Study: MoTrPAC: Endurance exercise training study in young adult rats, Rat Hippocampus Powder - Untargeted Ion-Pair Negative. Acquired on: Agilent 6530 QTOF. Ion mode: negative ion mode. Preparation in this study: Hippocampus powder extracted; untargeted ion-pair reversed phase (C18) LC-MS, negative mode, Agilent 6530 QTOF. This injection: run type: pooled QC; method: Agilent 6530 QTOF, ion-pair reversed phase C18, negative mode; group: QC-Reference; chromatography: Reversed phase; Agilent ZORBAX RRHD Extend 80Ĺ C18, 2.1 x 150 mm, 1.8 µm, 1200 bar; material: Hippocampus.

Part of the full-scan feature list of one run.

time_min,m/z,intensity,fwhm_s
3.71,930.013,6.0e2,6
3.72,1096.038,8.9e2,7
3.72,700.045,7.9e2,8
3.72,727.036,7.1e2,8
3.72,914.047,6.8e2,6
3.72,691.095,6.6e2,7
3.72,515.045,6.1e2,7
3.74,707.066,8.4e2,10
3.76,366.999,9.2e2,14
3.77,955.973,1.2e3,28
3.84,59.014,8.6e2,7
3.86,1052.944,6.4e2,25
3.91,199.851,1.0e3,18
3.92,136.893,9.4e2,20
3.94,134.895,2.0e3,12
3.94,656.953,7.2e2,7
3.96,529.923,1.1e3,21
3.97,498.981,8.3e2,24
3.99,1040.038,9.1e2,20
3.99,117.929,6.8e2,27
4.01,650.927,8.6e2,9
4.01,605.911,6.4e2,12
4.02,217.003,8.1e2,25
4.02,480.983,7.9e2,24
4.02,680.959,7.6e2,13
4.02,598.962,7.2e2,7
4.02,611.922,6.6e2,9
4.04,556.970,1.0e3,25
4.04,456.995,8.1e2,13
4.04,638.968,7.5e2,7
4.04,593.948,6.8e2,6
4.06,675.942,6.6e2,7
4.06,141.018,6.0e2,10
4.07,769.910,6.7e2,9
4.07,708.885,6.5e2,11
4.09,234.976,1.2e3,7
4.09,726.897,6.2e2,6
4.09,658.942,5.8e2,9
4.11,474.966,1.1e3,8
4.11,576.942,8.5e2,11
